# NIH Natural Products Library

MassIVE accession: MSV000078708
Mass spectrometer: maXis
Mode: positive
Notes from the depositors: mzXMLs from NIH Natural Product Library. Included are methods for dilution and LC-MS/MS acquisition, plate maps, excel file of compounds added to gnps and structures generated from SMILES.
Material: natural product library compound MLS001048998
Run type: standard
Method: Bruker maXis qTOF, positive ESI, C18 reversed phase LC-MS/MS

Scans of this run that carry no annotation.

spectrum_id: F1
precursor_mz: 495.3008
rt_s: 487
mz: [158.993, 162.044, 190.875, 218.126, 226.946, 290.968, 303.148, 334.817, 357.145, 375.192, 384.084, 392.918, 493.315, 495.299]
h: [55, 67, 66, 74, 61, 77, 80, 57, 58, 74, 55, 71, 149, 999]

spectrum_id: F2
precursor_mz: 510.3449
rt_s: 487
mz: [107.968, 122.093, 123.091, 135.019, 136.971, 176.180, 180.138, 249.921, 319.807, 333.175, 347.040, 385.951, 507.310, 510.340]
h: [320, 793, 420, 366, 313, 380, 326, 280, 320, 293, 320, 386, 386, 999]

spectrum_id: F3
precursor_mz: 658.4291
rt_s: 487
mz: [145.062, 173.061, 201.128, 228.141, 246.152, 274.140, 292.159, 486.286, 546.312, 547.325, 598.411, 599.408, 611.939, 658.426]
h: [219, 188, 222, 213, 228, 222, 322, 222, 213, 182, 285, 383, 185, 999]

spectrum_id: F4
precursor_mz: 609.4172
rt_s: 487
mz: [159.968, 174.005, 283.261, 284.268, 370.209, 404.903, 433.716, 441.247, 517.392, 576.383, 606.421, 606.854, 607.424, 609.413]
h: [98, 98, 159, 100, 102, 98, 104, 177, 118, 100, 130, 96, 110, 999]

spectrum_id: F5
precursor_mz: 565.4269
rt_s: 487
mz: [170.949, 173.082, 202.121, 226.957, 234.199, 237.154, 248.127, 266.144, 281.284, 368.350, 533.367, 562.893, 563.384, 565.420]
h: [233, 189, 265, 377, 213, 209, 205, 209, 317, 197, 197, 213, 999, 702]

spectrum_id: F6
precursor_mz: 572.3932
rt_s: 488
mz: [104.072, 175.113, 202.123, 248.127, 249.129, 266.140, 400.247, 401.252, 460.274, 461.269, 512.365, 513.370, 570.311, 572.392]
h: [126, 162, 480, 634, 162, 332, 407, 134, 376, 239, 292, 130, 147, 999]

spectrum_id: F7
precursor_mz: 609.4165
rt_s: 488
mz: [140.140, 185.897, 266.991, 270.892, 282.282, 310.317, 325.322, 357.325, 369.198, 385.286, 473.366, 576.388, 607.913, 609.411]
h: [126, 141, 133, 111, 204, 191, 113, 116, 113, 143, 111, 118, 138, 999]

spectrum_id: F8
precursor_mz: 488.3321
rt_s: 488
mz: [132.941, 188.058, 198.954, 242.842, 254.898, 260.136, 260.177, 290.798, 324.189, 353.169, 374.221, 405.038, 486.395, 488.328]
h: [606, 573, 705, 655, 590, 688, 802, 655, 999, 606, 918, 688, 754, 999]

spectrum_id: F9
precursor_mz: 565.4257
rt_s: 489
mz: [120.115, 158.965, 174.075, 202.122, 220.134, 233.916, 249.132, 282.286, 310.316, 409.159, 560.991, 562.870, 563.376, 565.424]
h: [148, 616, 148, 187, 190, 174, 187, 142, 158, 145, 145, 142, 999, 541]

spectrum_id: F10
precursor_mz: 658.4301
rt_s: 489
mz: [95.049, 99.078, 165.070, 173.054, 209.973, 290.279, 314.176, 347.299, 366.225, 548.335, 598.401, 656.417, 656.903, 658.427]
h: [254, 254, 254, 259, 243, 270, 243, 248, 270, 254, 772, 412, 301, 999]

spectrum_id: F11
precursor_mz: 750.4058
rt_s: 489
mz: [331.147, 387.206, 653.320, 655.310, 693.346, 694.353, 695.346, 696.349, 709.378, 710.384, 711.381, 712.380, 748.503]
h: [46, 44, 50, 40, 180, 93, 96, 69, 999, 471, 406, 238, 45]

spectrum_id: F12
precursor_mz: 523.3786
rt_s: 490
mz: [176.992, 185.117, 191.100, 202.904, 235.098, 271.122, 298.333, 330.172, 469.382, 479.343, 481.284, 482.285, 488.349, 523.373]
h: [163, 170, 159, 192, 166, 156, 304, 163, 156, 166, 565, 268, 181, 999]

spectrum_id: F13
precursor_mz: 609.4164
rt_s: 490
mz: [102.094, 158.968, 174.943, 176.032, 184.887, 200.951, 233.122, 283.260, 310.312, 606.424, 606.902, 607.373, 607.535, 609.412]
h: [141, 101, 105, 98, 190, 109, 107, 201, 120, 122, 184, 122, 122, 999]

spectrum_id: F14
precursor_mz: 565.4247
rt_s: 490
mz: [158.966, 199.030, 202.980, 248.128, 266.132, 275.065, 302.048, 309.315, 310.315, 311.313, 512.784, 563.373, 563.436, 565.431]
h: [178, 182, 228, 201, 190, 213, 240, 182, 209, 182, 197, 763, 186, 999]

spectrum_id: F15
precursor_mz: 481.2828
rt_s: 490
mz: [111.036, 175.133, 176.103, 185.114, 239.042, 256.065, 261.071, 262.952, 278.001, 292.120, 301.166, 357.145, 457.242, 481.285]
h: [197, 212, 182, 207, 187, 197, 197, 246, 182, 187, 310, 207, 251, 999]

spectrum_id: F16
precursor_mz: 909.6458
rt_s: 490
mz: [273.901, 283.269, 293.141, 311.286, 314.208, 365.102, 432.250, 437.200, 523.365, 549.552, 591.145, 864.392, 905.609, 909.650]
h: [90, 148, 100, 112, 110, 92, 104, 102, 212, 94, 92, 94, 120, 999]

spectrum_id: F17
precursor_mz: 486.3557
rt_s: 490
mz: [98.104, 151.078, 181.088, 226.952, 244.101, 263.107, 288.153, 321.146, 345.151, 358.312, 374.231, 375.233, 480.285, 486.355]
h: [226, 287, 248, 243, 254, 243, 248, 281, 237, 270, 872, 591, 254, 999]

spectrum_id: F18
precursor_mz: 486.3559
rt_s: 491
mz: [180.845, 213.137, 216.934, 244.097, 262.109, 268.713, 281.767, 372.161, 374.230, 375.234, 410.457, 484.255, 484.299, 486.360]
h: [188, 161, 171, 164, 449, 174, 184, 154, 731, 248, 168, 144, 144, 999]

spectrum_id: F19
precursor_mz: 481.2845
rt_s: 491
mz: [125.055, 131.052, 140.051, 148.109, 205.127, 242.852, 283.269, 293.763, 325.129, 342.267, 357.161, 410.332, 470.747, 481.283]
h: [279, 268, 216, 421, 210, 216, 410, 337, 247, 221, 221, 226, 305, 999]

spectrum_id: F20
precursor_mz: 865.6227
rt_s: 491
mz: [226.957, 260.220, 293.091, 309.135, 362.925, 388.850, 389.227, 401.219, 423.187, 444.733, 466.224, 473.094, 578.823, 865.621]
h: [97, 102, 130, 130, 110, 99, 117, 99, 110, 146, 113, 113, 102, 999]

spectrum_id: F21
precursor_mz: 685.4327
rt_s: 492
mz: [107.968, 122.102, 129.986, 221.091, 223.134, 283.263, 297.283, 332.858, 400.995, 423.224, 431.283, 650.422, 683.429, 685.430]
h: [102, 125, 116, 114, 114, 109, 111, 104, 123, 109, 107, 129, 195, 999]

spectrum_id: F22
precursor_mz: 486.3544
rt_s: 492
mz: [127.042, 143.025, 150.946, 193.051, 196.169, 211.129, 239.754, 263.114, 265.081, 374.226, 383.068, 450.755, 484.466, 486.355]
h: [278, 278, 278, 255, 266, 255, 316, 244, 250, 572, 316, 294, 283, 999]

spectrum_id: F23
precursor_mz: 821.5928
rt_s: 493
mz: [109.109, 129.986, 158.969, 213.164, 226.951, 233.089, 249.108, 352.856, 376.876, 381.293, 479.310, 531.729, 727.617, 821.595]
h: [70, 59, 61, 58, 108, 62, 59, 80, 65, 62, 68, 62, 72, 999]

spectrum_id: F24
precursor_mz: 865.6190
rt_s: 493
mz: [173.156, 200.956, 206.138, 216.929, 265.964, 283.263, 320.866, 352.890, 403.875, 423.123, 463.183, 505.896, 814.953, 865.624]
h: [222, 239, 248, 206, 222, 189, 315, 193, 197, 189, 193, 214, 222, 999]

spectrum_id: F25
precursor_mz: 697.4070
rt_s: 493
mz: [184.887, 185.066, 204.148, 215.068, 216.076, 230.055, 311.298, 312.298, 351.194, 423.145, 424.149, 425.145, 588.122, 694.472]
h: [66, 51, 51, 63, 67, 100, 159, 85, 51, 999, 237, 60, 51, 66]

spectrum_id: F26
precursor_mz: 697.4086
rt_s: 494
mz: [185.052, 201.053, 202.058, 230.055, 309.273, 311.295, 312.295, 359.882, 393.128, 423.145, 424.146, 425.153, 557.303, 693.784]
h: [72, 81, 54, 79, 84, 317, 54, 53, 81, 999, 300, 92, 55, 61]

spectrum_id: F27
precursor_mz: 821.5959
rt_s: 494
mz: [158.961, 186.882, 237.108, 243.937, 301.215, 394.242, 447.251, 479.240, 560.135, 609.359, 785.536, 817.631, 818.577, 821.605]
h: [151, 70, 82, 72, 89, 69, 75, 77, 72, 72, 72, 72, 130, 999]

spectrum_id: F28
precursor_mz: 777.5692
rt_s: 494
mz: [117.087, 178.109, 219.065, 227.214, 259.286, 265.976, 311.846, 387.212, 440.299, 489.125, 490.243, 541.864, 685.083, 777.573]
h: [58, 63, 57, 55, 54, 64, 69, 55, 63, 54, 60, 63, 68, 999]

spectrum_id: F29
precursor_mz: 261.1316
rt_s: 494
mz: [146.151, 157.848, 184.033, 203.054, 233.107, 245.130, 246.132, 247.122, 248.131, 249.126, 261.134]
h: [279, 67, 230, 307, 250, 346, 413, 461, 307, 259, 999]

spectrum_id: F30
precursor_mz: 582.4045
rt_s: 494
mz: [158.965, 159.968, 175.123, 225.103, 242.251, 245.022, 282.271, 323.130, 329.230, 428.008, 469.298, 514.369, 575.310, 582.406]
h: [97, 86, 95, 95, 90, 97, 141, 104, 102, 121, 100, 93, 160, 999]

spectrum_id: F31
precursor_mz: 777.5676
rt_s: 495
mz: [116.139, 158.962, 226.955, 235.905, 303.991, 360.954, 459.313, 486.548, 532.357, 614.640, 712.385, 723.686, 775.537, 777.568]
h: [104, 115, 145, 119, 110, 106, 112, 102, 112, 110, 119, 125, 106, 999]

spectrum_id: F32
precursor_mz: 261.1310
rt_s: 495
mz: [95.869, 168.078, 177.140, 184.041, 202.054, 221.122, 232.111, 248.090, 248.131, 259.119]
h: [723, 578, 460, 999, 487, 539, 473, 368, 670, 460]

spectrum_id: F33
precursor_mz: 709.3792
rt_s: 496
mz: [99.047, 129.989, 218.920, 293.111, 371.163, 374.294, 434.322, 438.821, 550.398, 571.272, 640.400, 707.155, 707.438, 707.513]
h: [692, 604, 615, 560, 999, 615, 494, 538, 494, 582, 516, 867, 604, 824]

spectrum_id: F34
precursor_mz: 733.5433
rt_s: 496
mz: [158.960, 197.984, 222.162, 226.955, 257.939, 273.895, 348.785, 414.851, 440.202, 441.008, 502.204, 533.482, 656.062, 733.542]
h: [45, 48, 46, 69, 45, 49, 44, 44, 46, 46, 42, 42, 46, 999]

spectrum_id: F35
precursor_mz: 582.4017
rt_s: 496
mz: [107.967, 134.072, 174.007, 240.117, 242.861, 244.116, 277.142, 282.271, 283.249, 353.188, 429.301, 563.375, 579.680, 582.396]
h: [158, 151, 155, 143, 143, 121, 166, 185, 132, 155, 162, 185, 124, 999]

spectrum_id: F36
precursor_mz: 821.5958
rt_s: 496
mz: [158.962, 163.122, 189.020, 265.969, 284.805, 292.161, 344.209, 417.307, 490.837, 499.349, 524.401, 685.441, 817.564, 821.585]
h: [233, 224, 238, 345, 261, 252, 210, 210, 229, 224, 233, 318, 322, 999]

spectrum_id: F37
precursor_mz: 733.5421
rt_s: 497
mz: [226.949, 256.952, 269.271, 294.134, 306.171, 309.156, 396.416, 397.155, 647.349, 664.368, 666.432, 719.933, 731.659, 733.543]
h: [80, 79, 65, 68, 60, 67, 90, 79, 67, 62, 73, 65, 74, 999]

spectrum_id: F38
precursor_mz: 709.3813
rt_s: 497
mz: [121.068, 218.917, 241.084, 248.925, 276.090, 292.168, 352.796, 388.222, 495.257, 668.200, 707.170, 707.488, 707.546, 709.384]
h: [326, 340, 369, 340, 383, 333, 347, 326, 376, 340, 999, 376, 361, 914]

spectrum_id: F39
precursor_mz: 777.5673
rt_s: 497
mz: [109.138, 137.025, 184.887, 226.940, 243.836, 253.081, 264.219, 360.325, 371.169, 565.451, 741.446, 774.561, 774.607, 777.570]
h: [248, 216, 157, 181, 173, 173, 216, 165, 240, 177, 193, 193, 169, 999]

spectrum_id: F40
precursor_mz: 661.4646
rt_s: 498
mz: [123.080, 227.090, 321.240, 324.323, 439.233, 487.325, 496.259, 546.055, 548.184, 549.329, 600.457, 601.428, 658.563, 661.465]
h: [140, 158, 176, 173, 161, 163, 143, 143, 153, 280, 148, 166, 148, 999]

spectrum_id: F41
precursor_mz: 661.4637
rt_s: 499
mz: [179.073, 200.967, 225.077, 383.145, 439.204, 495.265, 549.343, 550.334, 551.343, 599.444, 601.439, 608.401, 659.586, 661.465]
h: [136, 138, 145, 460, 197, 272, 443, 141, 260, 192, 138, 141, 149, 999]

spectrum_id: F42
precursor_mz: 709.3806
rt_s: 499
mz: [331.139, 343.678, 371.165, 384.295, 440.222, 607.400, 663.487, 665.474, 687.148, 687.497, 705.564, 707.169, 707.338, 707.474]
h: [114, 119, 210, 133, 131, 179, 114, 140, 119, 128, 155, 999, 131, 140]

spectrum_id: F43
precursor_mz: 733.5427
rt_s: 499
mz: [135.008, 158.966, 165.063, 222.962, 226.951, 229.089, 263.143, 393.284, 587.426, 590.426, 652.114, 701.427, 730.549, 733.544]
h: [132, 138, 138, 147, 308, 132, 180, 138, 132, 132, 129, 147, 129, 999]

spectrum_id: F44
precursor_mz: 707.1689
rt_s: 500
mz: [226.952, 282.955, 369.187, 437.226, 468.905, 495.259, 497.285, 551.329, 603.447, 664.414, 705.443, 705.495, 705.507, 707.172]
h: [116, 138, 116, 111, 118, 202, 134, 140, 129, 109, 172, 349, 184, 999]

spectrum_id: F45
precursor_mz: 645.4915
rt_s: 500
mz: [120.036, 175.956, 184.895, 189.174, 235.056, 240.958, 242.962, 291.111, 362.825, 439.160, 484.250, 643.428, 643.480, 645.492]
h: [60, 63, 95, 65, 58, 107, 122, 62, 57, 83, 58, 100, 82, 999]

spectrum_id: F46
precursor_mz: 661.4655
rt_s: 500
mz: [223.137, 225.078, 327.073, 383.141, 439.201, 440.208, 495.264, 496.270, 549.337, 550.341, 551.325, 552.326, 601.435, 661.464]
h: [224, 423, 311, 269, 274, 229, 795, 451, 416, 212, 299, 189, 212, 999]

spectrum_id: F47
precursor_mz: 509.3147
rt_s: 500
mz: [161.131, 175.961, 212.139, 248.175, 284.325, 295.813, 314.879, 319.971, 337.167, 352.228, 429.314, 439.322, 507.327, 509.315]
h: [450, 659, 505, 461, 461, 505, 516, 450, 494, 439, 582, 439, 626, 999]

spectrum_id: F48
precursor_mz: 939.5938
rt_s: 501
mz: [191.905, 219.177, 226.962, 227.142, 277.145, 279.178, 301.177, 329.169, 441.244, 631.403, 661.418, 747.018, 768.543, 939.594]
h: [39, 56, 63, 38, 41, 39, 61, 41, 40, 40, 41, 40, 59, 999]

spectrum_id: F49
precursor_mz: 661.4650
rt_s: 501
mz: [207.068, 225.079, 327.086, 383.141, 384.138, 437.220, 439.204, 489.322, 495.264, 496.270, 550.353, 551.331, 552.333, 661.462]
h: [153, 352, 171, 203, 151, 158, 305, 169, 549, 145, 153, 333, 166, 999]

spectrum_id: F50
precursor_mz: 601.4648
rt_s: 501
mz: [129.991, 268.922, 270.258, 311.300, 335.194, 371.168, 417.357, 477.991, 598.404, 598.949, 599.381, 599.393, 599.535, 601.468]
h: [89, 95, 89, 107, 93, 107, 93, 103, 135, 118, 200, 135, 101, 999]

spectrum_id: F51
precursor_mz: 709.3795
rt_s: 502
mz: [225.175, 252.164, 439.207, 440.220, 495.271, 496.273, 553.359, 632.425, 687.795, 705.478, 706.518, 707.162, 707.476, 709.381]
h: [228, 228, 572, 437, 999, 339, 386, 232, 237, 311, 330, 655, 414, 311]

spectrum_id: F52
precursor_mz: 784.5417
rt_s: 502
mz: [107.071, 122.097, 123.094, 124.090, 226.949, 243.944, 269.875, 439.203, 453.790, 551.345, 552.323, 607.401, 608.386, 782.551]
h: [91, 999, 134, 50, 124, 60, 50, 60, 51, 86, 50, 74, 88, 57]

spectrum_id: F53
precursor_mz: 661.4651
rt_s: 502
mz: [179.073, 207.063, 225.076, 243.091, 327.079, 383.143, 384.144, 439.206, 440.205, 495.267, 496.269, 551.334, 552.342, 661.468]
h: [162, 344, 277, 191, 202, 319, 165, 449, 219, 587, 231, 468, 227, 999]

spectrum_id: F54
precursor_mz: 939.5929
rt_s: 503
mz: [129.988, 215.141, 244.122, 254.943, 259.113, 272.248, 277.138, 277.185, 328.158, 373.133, 515.828, 685.439, 936.744, 939.589]
h: [229, 216, 250, 224, 224, 216, 237, 305, 368, 216, 237, 385, 233, 999]

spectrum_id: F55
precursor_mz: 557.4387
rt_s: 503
mz: [143.028, 150.976, 184.887, 201.052, 211.091, 283.152, 336.667, 484.001, 503.026, 554.373, 554.703, 555.355, 555.401, 557.440]
h: [71, 74, 82, 74, 72, 74, 71, 87, 77, 74, 80, 79, 87, 999]

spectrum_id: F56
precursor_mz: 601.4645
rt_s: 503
mz: [126.925, 158.964, 184.887, 199.092, 213.140, 225.107, 226.954, 341.163, 366.257, 426.058, 438.259, 598.903, 599.438, 601.468]
h: [181, 297, 185, 207, 207, 228, 220, 190, 202, 224, 198, 202, 190, 999]

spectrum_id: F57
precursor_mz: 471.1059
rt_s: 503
mz: [116.050, 129.991, 172.116, 173.114, 173.200, 174.110, 184.885, 207.876, 208.071, 209.953, 217.882, 468.315, 469.386, 471.103]
h: [596, 234, 999, 286, 263, 315, 263, 205, 245, 210, 205, 228, 526, 257]

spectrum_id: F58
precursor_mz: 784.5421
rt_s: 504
mz: [107.075, 122.097, 123.099, 124.087, 158.963, 439.209, 495.269, 551.326, 663.459]
h: [40, 999, 117, 177, 48, 48, 77, 62, 47]

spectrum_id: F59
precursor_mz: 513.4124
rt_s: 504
mz: [173.082, 173.121, 184.890, 190.883, 198.980, 229.110, 252.881, 274.802, 310.312, 396.430, 483.939, 510.201, 510.368, 513.411]
h: [109, 109, 114, 114, 109, 129, 124, 122, 109, 112, 127, 114, 117, 999]

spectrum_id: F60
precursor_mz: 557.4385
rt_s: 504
mz: [184.892, 189.037, 252.875, 268.200, 272.270, 315.183, 357.145, 369.792, 554.372, 554.863, 555.370, 555.428, 555.893, 557.436]
h: [101, 139, 151, 156, 108, 103, 118, 146, 197, 216, 170, 163, 106, 999]
